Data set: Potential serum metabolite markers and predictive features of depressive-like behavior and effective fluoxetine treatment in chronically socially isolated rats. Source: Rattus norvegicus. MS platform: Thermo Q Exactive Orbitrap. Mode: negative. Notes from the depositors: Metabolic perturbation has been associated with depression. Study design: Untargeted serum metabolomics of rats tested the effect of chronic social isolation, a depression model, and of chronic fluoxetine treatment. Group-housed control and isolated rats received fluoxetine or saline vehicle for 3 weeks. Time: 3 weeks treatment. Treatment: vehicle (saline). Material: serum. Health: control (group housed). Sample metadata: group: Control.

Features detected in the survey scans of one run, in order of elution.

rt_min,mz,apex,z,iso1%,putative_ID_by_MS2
0.32,89.0251,5.0e6,-,-,
0.85,279.1637,6.8e7,-,-,
0.85,265.1480,2.7e7,-,-,
0.85,293.1792,1.6e7,1,14,C14H29O4S-
0.85,309.1740,3.2e6,1,14,
0.85,367.2157,1.9e6,-,-,C17H35O6S-
0.85,321.2104,1.8e6,-,-,C16H33O4S-
0.85,353.2002,9.1e5,-,-,
0.85,337.2052,7.3e5,-,-,
0.91,230.9972,1.7e8,-,-,
0.91,151.0411,3.5e7,-,-,
0.91,397.2260,7.2e5,-,-,
0.97,325.1843,6.4e6,-,-,C18H29O3S-
0.97,311.1688,5.5e6,-,-,C17H27O3S-
0.97,335.2229,2.4e6,-,-,
0.97,339.1998,1.8e6,-,-,
0.97,297.1529,1.2e6,-,-,
0.97,475.3066,9.3e5,-,-,
0.97,141.1298,5.9e5,-,-,
1.02,129.0571,8.2e6,-,-,
1.02,112.9871,7.9e6,-,-,
1.02,187.0985,4.0e6,-,-,
1.02,137.0256,1.8e6,-,-,
1.02,131.0726,1.7e6,-,-,
1.02,181.0881,1.6e6,-,-,
1.02,199.0079,1.6e6,-,-,
1.02,279.1240,1.4e6,-,-,
1.02,197.8088,1.3e6,-,-,
1.02,351.2179,1.2e6,1,24,
1.02,165.0567,1.2e6,-,-,
1.02,375.1847,1.1e6,-,-,
1.02,189.0778,1.1e6,-,-,
1.02,91.0044,8.8e5,-,-,
1.02,199.8058,6.2e5,-,-,
1.02,132.8692,5.9e5,-,-,
1.08,89.0251,8.0e6,1,4,
1.08,149.9956,2.0e6,1,5,
1.08,195.8117,1.1e6,-,-,
1.14,61.9882,2.2e6,-,-,
1.20,185.1191,2.6e6,1,11,
1.20,311.2231,6.7e5,-,-,
1.26,335.2231,1.5e6,-,-,
1.26,181.0880,8.6e5,-,-,
1.26,187.1348,8.0e5,-,-,
1.26,157.0881,7.1e5,-,-,
1.31,271.2279,9.1e5,1,18,C16H31O3-
1.37,129.0572,2.0e7,1,7,
1.37,137.0256,1.9e7,-,-,
1.37,117.0572,1.2e7,-,-,
1.37,187.0984,8.8e6,-,-,
1.37,131.0726,5.4e6,-,-,
1.37,61.9883,4.9e6,-,-,
1.37,243.1239,1.5e6,-,-,4-Oxododecanedioic acid; C12H20O5 [M-H]-
1.37,145.0882,7.6e5,-,-,
1.37,329.2333,7.4e5,-,-,
1.37,201.1140,6.9e5,-,-,
1.37,83.0256,6.9e5,-,-,
1.37,437.2908,6.3e5,1,28,
1.43,165.0567,3.0e6,-,-,
1.43,145.0518,1.6e6,-,-,
1.48,279.1636,1.5e7,1,14,
1.48,173.0828,6.7e6,-,-,
1.48,309.1741,1.1e6,-,-,
1.54,230.9972,1.1e9,1,8,
1.54,151.0410,1.7e8,1,8,
1.54,201.0234,1.2e8,-,-,
1.54,178.0518,5.7e7,-,-,
1.54,217.0180,1.8e7,-,-,
1.54,90.0283,1.7e7,-,-,
1.54,153.0204,1.2e7,-,-,
1.54,121.0672,3.5e6,-,-,
1.54,187.0426,1.8e6,-,-,
1.54,325.1841,1.8e6,-,-,
1.54,311.1684,1.4e6,-,-,
1.54,159.0672,9.1e5,-,-,
1.54,167.0358,8.3e5,-,-,
1.54,121.0308,8.3e5,-,-,
1.54,119.0515,7.5e5,-,-,
1.59,89.0251,7.8e8,1,3,
1.59,112.9870,2.3e7,-,-,
1.59,116.9085,2.0e6,-,-,
1.59,118.9055,1.9e6,-,-,
1.59,189.0776,1.6e6,-,-,
1.59,453.2860,1.5e6,-,-,
1.59,71.0139,8.6e5,-,-,
1.59,120.9025,6.7e5,-,-,
1.64,131.0362,1.4e7,-,-,
1.64,147.0675,6.9e6,-,-,
1.64,87.0458,6.9e6,-,-,
1.64,115.0414,5.5e6,1,4,
1.64,175.0620,3.9e6,-,-,
1.64,343.0856,3.7e6,-,-,
1.64,87.0094,1.9e6,-,-,
1.70,329.0271,1.0e6,-,-,
1.75,133.0519,8.1e6,1,6,
1.75,173.9876,2.9e6,-,-,
1.75,225.0444,1.1e6,-,-,
1.75,137.0369,7.0e5,-,-,
1.81,218.1039,2.1e7,-,-,
1.81,129.0207,2.9e6,1,4,
1.81,188.0936,9.1e5,-,-,
1.86,333.0075,2.3e6,1,17,C15H9O7S-
1.92,321.0438,1.7e6,1,15,
1.97,89.0250,1.5e8,1,3,
1.97,277.0597,3.3e6,-,-,
1.97,287.0885,2.0e6,-,-,
1.97,241.0834,1.3e6,-,-,
1.97,304.0787,8.7e5,-,-,
2.03,117.0207,4.8e7,1,4,
2.19,116.0367,1.6e6,1,3,
2.19,75.0090,1.1e6,-,-,
2.24,157.9019,6.2e5,-,-,
2.30,211.0289,1.0e7,1,7,
2.30,242.9970,2.4e6,-,-,C9H7O6S-
2.30,298.9786,2.2e6,-,-,
2.30,300.9754,7.0e5,-,-,
2.35,161.0466,3.2e6,1,7,C6H9O5-
2.41,181.0516,6.6e6,1,9,
2.41,222.0811,3.5e6,-,-,
2.41,233.0128,1.5e6,1,7,C8H9O6S-
2.41,135.0465,7.4e5,-,-,
2.41,217.0529,7.2e5,-,-,
2.47,188.0031,3.6e6,1,5,
2.52,160.0626,1.8e6,1,7,
2.52,146.0470,5.8e5,-,-,
2.63,607.4216,2.3e6,1,37,
2.63,142.0520,6.0e5,1,5,
2.69,204.9817,1.4e6,1,5,C6H5O6S-
2.69,273.0727,9.8e5,-,-,
2.69,263.0439,7.2e5,-,-,
2.69,227.0679,6.7e5,-,-,
2.69,115.0050,6.5e5,1,5,
2.69,256.0651,6.1e5,1,11,
2.74,579.3909,9.3e6,1,36,
2.74,61.9882,3.0e6,-,-,
2.74,165.0236,1.3e6,1,9,
2.74,615.3676,6.7e5,1,39,
2.80,89.0251,5.1e7,1,3,
2.80,551.3588,3.1e6,1,34,
2.80,133.0519,1.5e6,1,7,
2.80,217.0181,1.3e6,1,8,C8H9O5S-
2.80,577.3747,6.4e5,1,35,
2.80,137.0368,6.2e5,-,-,
2.85,61.9883,1.9e6,-,-,
2.91,273.0076,2.7e7,1,11,
2.91,242.9970,6.8e6,1,11,C9H7O6S-
2.91,193.0512,2.2e6,1,12,
2.91,119.0515,9.3e5,1,8,
2.91,226.0185,8.3e5,1,12,
2.91,84.9517,8.2e5,-,-,
2.91,680.4023,6.0e5,1,36,
2.91,134.0386,5.8e5,1,8,
2.96,128.0367,3.9e7,1,5,
2.96,182.0469,2.5e6,1,7,
2.96,257.0781,1.9e6,1,11,
2.96,82.9545,1.6e6,-,-,
2.96,119.0363,1.1e6,-,-,
2.96,134.0504,8.9e5,-,-,
2.96,514.0115,6.3e5,1,27,
2.96,138.0572,6.0e5,1,7,
3.01,239.9976,2.3e6,1,8,C9H6NO5S-
3.01,160.0448,1.5e6,-,-,
3.01,268.9972,1.2e6,1,8,
3.01,215.1044,1.0e6,1,11,C9H16N2O4 [M-H]-
3.01,161.0466,8.6e5,-,-,C6H9O5-
3.01,160.0415,7.8e5,-,-,
3.07,315.0479,7.1e5,-,-,
3.18,89.0250,4.6e7,-,-,
3.23,245.0127,5.8e6,1,9,
3.28,110.9771,1.8e6,-,-,
3.34,90.0282,1.2e6,-,-,
3.39,126.9064,3.8e7,-,-,
3.45,242.9970,5.2e6,1,10,C9H7O6S-
3.45,297.0978,1.9e6,1,15,
3.45,229.0390,1.8e6,-,-,
3.45,171.0421,1.0e6,-,-,
3.50,89.0250,1.2e8,1,4,
3.50,119.0363,3.9e7,1,3,
3.50,87.0093,2.8e7,1,3,
3.50,128.0366,2.0e7,1,6,
3.50,246.9919,1.9e7,1,9,C8H7O7S-
3.50,261.0073,1.7e7,1,9,
3.50,61.9882,8.9e6,-,-,
3.50,167.0359,2.4e6,1,7,
3.50,333.0074,2.0e6,1,17,
3.50,621.4012,1.9e6,1,35,
3.50,129.0570,1.9e6,1,6,
3.50,133.0519,1.8e6,1,4,
3.50,160.0448,1.7e6,-,-,
3.50,226.0185,1.3e6,1,12,
3.50,161.0465,1.1e6,1,6,
3.50,115.0050,9.7e5,-,-,
3.50,126.9372,9.0e5,-,-,
3.50,225.0884,8.8e5,-,-,C10H13N2O4-
3.50,112.9870,8.8e5,-,-,
3.50,103.0047,8.0e5,-,-,
3.50,92.0351,7.2e5,-,-,
3.50,181.0516,7.1e5,-,-,
3.50,103.0411,6.6e5,-,-,
3.50,152.0126,6.5e5,-,-,
3.50,115.0414,5.9e5,-,-,
3.55,216.9817,3.2e8,1,7,
3.55,189.0413,5.1e7,1,8,
3.55,194.0465,2.9e7,1,10,4-Hydroxyhippuric acid; C9H9NO4 [M-H]-
3.55,137.0256,1.8e7,1,10,
3.55,275.0231,1.6e7,1,11,Dihydro-ferulic acid sulfate; C10H12O7S [M-H]-
3.55,242.0131,6.2e6,1,9,
3.55,172.9922,2.5e6,1,6,
3.55,273.0074,2.0e6,1,12,
3.55,129.0207,1.3e6,-,-,
3.55,150.0570,1.2e6,-,-,
3.55,93.0354,1.0e6,1,8,
3.55,174.0178,8.7e5,-,-,
3.55,325.0926,7.6e5,-,-,
3.55,89.0222,6.6e5,-,-,
3.55,199.0733,6.4e5,-,-,
3.55,128.9343,6.0e5,-,-,
3.61,89.0250,9.0e7,1,5,
3.61,61.9883,8.6e6,-,-,
3.61,216.9904,1.6e6,-,-,
3.82,146.0471,5.8e6,1,5,
3.82,61.9882,4.8e6,-,-,
3.82,382.2560,6.1e5,-,-,
3.88,354.2246,2.1e6,-,-,
3.88,188.0573,1.3e6,1,7,
3.88,90.0284,1.1e6,-,-,
3.88,203.9977,7.1e5,1,7,
3.88,209.0421,5.9e5,1,6,
3.93,61.9883,1.3e7,1,0,
3.93,187.0428,1.6e6,1,7,
3.99,247.0632,1.3e6,1,9,
3.99,217.0529,1.2e6,1,7,
3.99,88.0411,6.7e5,1,3,
4.04,61.9883,2.2e7,1,0,
4.04,194.0499,1.3e6,-,-,
4.04,146.9672,7.5e5,-,-,
4.10,61.9882,2.4e7,1,0,
4.20,498.2896,2.7e6,1,28,
4.20,87.0094,1.4e6,-,-,
4.20,283.0823,7.6e5,1,13,C13H15O7-
4.26,258.9918,4.3e6,1,9,C9H7O7S-
4.31,89.0251,3.3e7,-,-,
4.31,119.0363,2.3e6,1,4,
4.31,147.0311,1.7e6,1,6,C5H7O5-
4.37,87.0094,1.6e6,-,-,
4.42,216.9817,8.8e5,1,8,
4.48,327.0722,1.5e6,1,15,
4.48,61.9883,1.5e6,-,-,
4.53,540.0816,1.5e6,1,24,
4.64,291.9591,9.9e5,1,9,
4.64,442.0384,6.9e5,1,18,
4.70,212.0031,8.2e7,1,9,
4.70,425.0121,4.0e6,1,18,
4.70,672.0752,2.7e6,1,29,
4.70,655.0486,7.3e5,1,28,
4.75,231.9924,1.2e6,1,8,C7H6NO6S-
4.81,563.0549,7.8e5,1,23,
4.92,119.0363,1.1e6,-,-,
4.98,174.0416,1.7e6,1,6,
5.03,254.9820,2.2e7,1,6,C6H7O9S-
5.20,281.0546,1.8e6,1,9,
5.20,245.0781,1.4e6,1,9,
5.20,291.0834,1.0e6,1,10,
5.20,308.0735,6.5e5,1,7,
5.25,187.0732,2.0e6,1,9,C7H11N2O4-
5.25,105.0205,1.6e6,-,-,
5.25,87.0094,1.4e6,-,-,
5.31,61.9883,1.7e6,-,-,
5.31,185.0133,9.2e5,1,4,
5.42,277.0023,6.3e5,1,11,C9H9O8S-
5.48,227.9978,1.1e6,1,7,
5.53,89.0250,2.6e7,-,-,
5.53,243.0625,7.8e6,1,10,
5.53,279.0390,5.7e6,1,10,
5.53,222.9924,4.9e6,1,6,C6H7O7S-
5.53,289.0679,3.8e6,1,11,
5.53,306.0580,2.2e6,1,9,
5.53,467.0613,1.2e6,1,18,
5.53,333.0941,8.9e5,1,14,
5.64,230.9972,8.5e5,1,9,
5.70,239.9977,2.7e6,1,10,
5.70,180.0345,1.7e6,1,5,C5H10NO4S-
5.76,89.0250,3.0e7,-,-,
5.76,514.2842,1.2e6,1,28,
5.76,119.0363,7.1e5,-,-,
5.76,112.9870,5.9e5,-,-,
5.81,326.1246,1.2e6,1,17,
5.98,512.2684,1.3e6,1,32,C26H42NO7S-
5.98,145.0783,9.9e5,1,9,
6.04,105.0205,2.1e6,-,-,
6.04,217.0835,2.1e6,1,9,
6.04,87.0094,1.3e6,-,-,
6.04,473.1452,6.1e5,1,25,
6.15,292.1403,3.8e6,1,12,
6.15,234.0081,9.2e5,1,8,
6.15,355.1359,9.2e5,1,13,
6.15,119.0363,6.2e5,-,-,
6.15,112.9870,6.1e5,-,-,
6.20,61.9883,1.7e6,-,-,
6.26,232.9765,1.8e6,1,7,
6.32,349.1141,5.9e5,1,17,
6.43,188.9872,1.5e6,1,6,C6H5O5S-
6.48,89.0250,3.0e7,-,-,
6.48,514.2843,3.6e6,1,28,
6.48,149.0466,3.5e6,1,5,
6.54,61.9882,3.6e6,-,-,
6.54,417.1194,3.1e6,1,22,
6.59,218.9973,2.7e6,1,7,
6.59,91.0043,7.3e5,-,-,
6.65,89.0251,3.5e7,1,3,
6.65,209.0673,2.5e7,1,8,
6.65,199.0386,1.4e7,1,6,
6.65,61.9883,4.6e6,-,-,
6.65,105.0205,3.3e6,1,4,
6.65,175.0257,2.5e6,1,8,
6.65,213.9766,2.2e6,2,15,
6.65,87.0094,2.0e6,-,-,
6.65,226.0573,1.7e6,1,6,
6.65,253.0930,1.4e6,1,10,
6.65,221.9739,1.0e6,2,16,
6.65,112.9870,8.5e5,-,-,
6.65,289.0388,7.0e5,-,-,
6.70,216.0993,6.8e5,1,8,C8H15N3O4 [M-H]-
6.93,514.2842,2.9e6,1,29,
6.93,278.1244,5.8e5,1,12,
6.99,213.9766,4.3e6,2,17,
6.99,885.5507,2.7e6,1,50,
6.99,173.9983,6.5e5,2,16,
7.04,857.5193,1.5e6,1,48,
7.10,240.0186,6.9e5,-,-,
7.10,742.5398,6.0e5,1,45,
7.15,833.5190,8.9e5,1,44,
7.32,89.0250,3.2e7,1,4,
7.49,89.0251,3.7e7,1,3,
7.49,166.0189,7.3e6,1,4,
7.49,171.0785,9.3e5,1,7,
7.54,205.9791,8.0e6,2,18,
7.54,457.2360,1.5e6,1,24,
7.54,412.9642,9.3e5,1,18,
7.54,166.0010,7.5e5,2,18,
7.54,206.9769,6.8e5,2,18,
7.65,230.9876,1.2e6,1,6,
7.65,331.6551,8.9e5,-,-,
7.65,329.6572,7.6e5,-,-,
7.65,433.2359,7.5e5,1,25,C21H39O7P [M-H]-
7.65,197.0673,7.2e5,-,-,
7.65,151.0623,5.8e5,-,-,
7.70,224.7633,7.0e5,-,-,
7.76,80.9172,4.6e7,-,-,
7.76,78.9192,4.5e7,-,-,
7.76,294.6885,5.2e6,1,5,
7.76,177.8704,4.9e6,-,-,
7.76,160.8440,4.2e6,-,-,
7.76,375.6048,3.1e6,-,-,
7.76,179.8684,2.5e6,-,-,
7.76,175.8724,2.5e6,-,-,
7.76,158.8460,2.2e6,-,-,
7.76,162.8420,2.1e6,-,-,
7.76,298.6844,1.9e6,1,4,
7.76,292.6905,1.7e6,1,11,
7.76,276.8201,1.5e6,-,-,
7.76,274.8223,1.5e6,-,-,
7.76,90.0284,1.3e6,-,-,
7.76,91.0043,1.1e6,-,-,
7.76,373.7728,1.1e6,-,-,
7.76,222.7653,9.3e5,-,-,
7.76,300.0087,8.1e5,1,9,
7.76,375.7708,6.8e5,-,-,
7.76,371.7748,6.3e5,-,-,
7.87,151.0622,6.4e5,-,-,
7.87,197.0673,6.4e5,-,-,
7.92,436.2832,1.9e6,-,-,C21H43NO6P-
7.98,124.9927,1.4e7,1,2,
7.98,500.2785,7.1e6,1,24,
7.98,283.0683,1.4e6,-,-,
7.98,524.2777,6.6e5,1,32,
7.98,526.2936,5.9e5,1,30,
8.04,89.0250,3.9e7,-,-,
8.04,480.3098,1.4e7,1,25,
8.04,476.2784,8.8e6,1,24,LPE 18:2; C23H44NO7P [M-H]-
8.04,243.0623,8.7e6,-,-,C9H11N2O6-
8.04,599.3205,6.4e6,1,28,LPI 18:0; C27H53O12P [M-H]-
8.04,478.2942,4.4e6,1,24,
8.04,619.2891,3.3e6,1,30,
8.04,304.0132,1.1e6,1,14,
8.04,283.0781,8.9e5,-,-,
8.04,153.0317,8.6e5,-,-,
8.04,346.0813,8.3e5,-,-,
8.04,466.2938,7.9e5,1,25,
8.04,256.0595,7.0e5,-,-,
8.04,336.0725,6.4e5,1,17,C15H14NO8-
8.04,266.0881,6.0e5,1,8,
8.09,452.2787,1.5e7,1,23,
8.09,571.2888,2.3e6,1,29,LPI 16:0; C25H49O12P [M-H]-
8.09,112.9870,1.1e6,-,-,
8.09,61.9883,9.3e5,-,-,
8.09,149.9956,8.0e5,1,6,
8.09,450.2627,6.4e5,-,-,LPE 16:1; C21H42NO7P [M-H]-
8.09,595.2890,6.0e5,1,31,LPI 18:2; C27H49O12P [M-H]-
8.26,826.5617,3.8e6,1,47,
